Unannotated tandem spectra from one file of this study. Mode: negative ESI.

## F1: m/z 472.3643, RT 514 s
202.079 23
399.348 100

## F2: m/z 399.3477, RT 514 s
399.348 100

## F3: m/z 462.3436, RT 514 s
61.988 90
399.348 100

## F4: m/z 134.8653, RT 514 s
134.865 100

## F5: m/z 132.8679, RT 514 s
115.921 7
132.868 100

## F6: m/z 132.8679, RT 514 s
115.921 6
132.868 100

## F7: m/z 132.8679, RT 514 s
115.921 9
132.868 100

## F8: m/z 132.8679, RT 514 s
115.921 13
132.868 100

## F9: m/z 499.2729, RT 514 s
498.267 14
499.273 100

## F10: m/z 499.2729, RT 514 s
99.926 4
100.934 25
115.921 100
202.079 10
437.273 3
455.283 7
499.266 21

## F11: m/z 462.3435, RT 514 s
61.988 90
202.079 23
399.348 100

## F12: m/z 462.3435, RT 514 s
61.988 86
399.348 100

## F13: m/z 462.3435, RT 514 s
61.988 92
202.079 13
399.348 100

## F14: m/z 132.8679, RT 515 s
115.921 6
132.868 100

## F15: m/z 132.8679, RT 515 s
115.921 6
132.868 100

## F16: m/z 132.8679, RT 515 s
115.921 8
132.868 100

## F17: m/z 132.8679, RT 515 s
115.921 9
132.868 100

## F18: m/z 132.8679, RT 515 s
115.921 12
132.868 100

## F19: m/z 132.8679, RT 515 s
115.921 12
132.868 100

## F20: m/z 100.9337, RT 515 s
73.029 23
100.934 100

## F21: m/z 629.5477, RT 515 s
202.079 100
629.546 35

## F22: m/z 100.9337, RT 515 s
99.926 74
100.926 43
100.934 76
101.024 100

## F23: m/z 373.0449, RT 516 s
225.008 35
357.014 100
373.045 92

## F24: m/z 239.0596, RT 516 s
239.060 100

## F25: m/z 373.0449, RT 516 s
373.045 100

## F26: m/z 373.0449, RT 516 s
357.014 97
373.045 100

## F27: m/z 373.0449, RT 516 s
357.014 100
373.045 86

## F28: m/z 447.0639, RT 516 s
447.064 100

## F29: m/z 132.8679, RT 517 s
115.004 4
115.921 49
132.868 100

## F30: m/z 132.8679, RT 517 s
115.921 8
132.868 100

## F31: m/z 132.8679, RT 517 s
115.921 8
132.868 100

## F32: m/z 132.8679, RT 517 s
115.921 11
132.868 100

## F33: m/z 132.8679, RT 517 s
115.921 15
132.868 100

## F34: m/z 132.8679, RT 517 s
115.921 24
132.868 100

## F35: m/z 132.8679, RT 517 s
115.921 10
132.868 100

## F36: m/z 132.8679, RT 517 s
115.921 14
132.868 100

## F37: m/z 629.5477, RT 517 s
629.548 100

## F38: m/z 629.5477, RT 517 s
202.079 100
629.549 45

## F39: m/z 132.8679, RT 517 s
100.934 4
115.004 3
115.921 59
132.868 100

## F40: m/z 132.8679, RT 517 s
115.921 13
132.868 100

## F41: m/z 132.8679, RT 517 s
115.921 8
132.868 100

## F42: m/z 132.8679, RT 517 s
115.921 21
132.868 100

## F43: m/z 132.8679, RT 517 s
115.921 15
132.868 100

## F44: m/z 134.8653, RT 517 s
99.926 83
134.868 100

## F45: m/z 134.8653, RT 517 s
99.926 63
134.867 100

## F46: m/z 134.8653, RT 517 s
99.926 8
134.866 100

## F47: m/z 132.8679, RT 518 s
115.921 34
132.868 100

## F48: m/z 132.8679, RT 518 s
115.921 25
132.868 100

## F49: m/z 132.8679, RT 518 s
115.921 66
132.868 100

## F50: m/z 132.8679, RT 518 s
115.921 16
132.868 100

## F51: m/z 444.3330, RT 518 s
444.333 100
